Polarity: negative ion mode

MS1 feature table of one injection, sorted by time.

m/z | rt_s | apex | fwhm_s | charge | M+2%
452.408 | 1022 | 1.7e1 | 7 | - | -
236.816 | 1022 | 6.1e0 | 16 | - | -
384.703 | 1023 | 1.4e1 | 14 | - | -
198.861 | 1024 | 1.7e1 | 12 | - | -
144.884 | 1025 | 2.0e1 | 14 | - | -
142.881 | 1025 | 1.4e1 | 10 | - | -
134.893 | 1025 | 1.2e1 | 36 | - | -
1002.236 | 1025 | 8.1e0 | 8 | - | -
246.821 | 1025 | 7.1e0 | 8 | - | -
875.446 | 1026 | 1.1e1 | 8 | - | -
681.512 | 1026 | 1.1e1 | 8 | - | -
381.703 | 1026 | 8.1e0 | 7 | - | -
295.171 | 1026 | 7.1e0 | 11 | - | -
790.193 | 1026 | 7.1e0 | 13 | - | -
294.181 | 1026 | 6.7e0 | 10 | - | -
258.980 | 1026 | 6.1e0 | 9 | - | -
197.852 | 1026 | 6.1e0 | 9 | - | -
185.863 | 1027 | 1.0e1 | 5 | - | -
116.182 | 1027 | 4.1e0 | 7 | - | -
368.969 | 1028 | 4.1e0 | 6 | - | -
653.473 | 1029 | 1.4e1 | 11 | - | -
219.985 | 1029 | 1.4e1 | 7 | - | -
714.190 | 1029 | 1.4e1 | 4 | - | -
169.985 | 1029 | 1.2e1 | 9 | - | -
399.705 | 1029 | 8.1e0 | 9 | - | -
164.895 | 1032 | 1.0e1 | 9 | - | -
398.226 | 1033 | 1.3e1 | 7 | - | -
125.932 | 1033 | 9.1e0 | 5 | - | -
426.099 | 1033 | 5.1e0 | 5 | - | -
299.779 | 1034 | 8.1e0 | 7 | - | -
242.806 | 1034 | 8.1e0 | 7 | - | -
144.924 | 1035 | 9.1e0 | 12 | - | -
117.048 | 1036 | 4.1e0 | 8 | - | -
637.136 | 1037 | 2.1e1 | 11 | - | -
176.841 | 1037 | 1.9e1 | 24 | - | -
167.877 | 1037 | 1.5e1 | 9 | - | -
159.887 | 1037 | 1.4e1 | 9 | - | -
135.900 | 1037 | 1.4e1 | 13 | - | -
169.875 | 1038 | 1.5e1 | 10 | - | -
216.848 | 1038 | 1.0e1 | 10 | - | -
136.891 | 1038 | 6.1e0 | 5 | - | -
283.780 | 1038 | 5.1e0 | 9 | - | -
162.894 | 1039 | 1.4e1 | 18 | - | -
185.864 | 1039 | 6.1e0 | 8 | - | -
1004.262 | 1039 | 3.0e0 | 9 | - | -
791.220 | 1040 | 7.1e0 | 8 | - | -
711.488 | 1040 | 5.1e0 | 9 | - | -
325.177 | 1042 | 2.4e1 | 10 | - | -
144.880 | 1042 | 2.1e1 | 12 | - | -
714.178 | 1042 | 1.4e1 | 14 | - | -
118.926 | 1042 | 1.2e1 | 28 | - | -
135.905 | 1043 | 1.5e1 | 15 | - | -
164.897 | 1043 | 1.0e1 | 9 | - | -
136.898 | 1043 | 5.7e0 | 7 | - | -
167.874 | 1044 | 1.3e1 | 7 | - | -
294.182 | 1045 | 1.6e1 | 14 | - | -
927.208 | 1045 | 9.1e0 | 9 | - | -
284.784 | 1045 | 4.1e0 | 9 | - | -
201.851 | 1046 | 1.7e1 | 7 | - | -
132.925 | 1046 | 1.0e1 | 18 | - | -
309.170 | 1046 | 5.1e0 | 7 | - | -
128.034 | 1046 | 4.1e0 | 8 | - | -
102.936 | 1047 | 6.1e0 | 9 | - | -
176.844 | 1049 | 1.8e1 | 7 | - | -
501.138 | 1049 | 1.1e1 | 7 | - | -
265.144 | 1049 | 7.1e0 | 8 | - | -
637.153 | 1050 | 1.4e1 | 9 | - | -
132.988 | 1050 | 5.1e0 | 9 | - | -
168.989 | 1050 | 5.1e0 | 7 | - | -
134.895 | 1051 | 1.7e1 | 12 | - | -
180.837 | 1051 | 1.4e1 | 7 | - | -
789.197 | 1051 | 1.1e1 | 7 | - | -
159.890 | 1051 | 1.1e1 | 16 | - | -
239.066 | 1051 | 6.1e0 | 9 | - | -
397.329 | 1052 | 1.1e1 | 5 | - | -
667.508 | 1053 | 1.4e1 | 6 | - | -
927.242 | 1055 | 1.1e1 | 9 | - | -
161.882 | 1055 | 8.1e0 | 14 | - | -
178.842 | 1057 | 2.3e1 | 23 | - | -
442.237 | 1058 | 7.1e0 | 12 | - | -
339.195 | 1058 | 4.1e0 | 8 | - | -
142.883 | 1059 | 1.1e1 | 16 | - | -
146.894 | 1059 | 9.7e0 | 17 | - | -
168.986 | 1059 | 9.1e0 | 11 | - | -
293.818 | 1060 | 2.1e1 | 8 | - | -
632.923 | 1060 | 1.3e1 | 6 | - | -
792.842 | 1061 | 1.7e1 | 5 | - | -
344.937 | 1061 | 8.1e0 | 7 | - | -
645.522 | 1061 | 6.1e0 | 8 | - | -
815.491 | 1062 | 2.0e1 | 8 | - | -
159.896 | 1062 | 1.2e1 | 7 | - | -
696.561 | 1062 | 8.7e0 | 7 | - | -
656.881 | 1063 | 2.3e1 | 8 | - | -
944.806 | 1063 | 1.6e1 | 5 | - | -
291.816 | 1063 | 1.2e1 | 8 | - | -
265.947 | 1063 | 9.1e0 | 9 | - | -
157.011 | 1064 | 1.8e1 | 10 | - | -
805.618 | 1065 | 2.1e1 | 10 | - | -
144.924 | 1065 | 2.0e1 | 9 | - | -
129.974 | 1065 | 2.0e1 | 9 | - | -
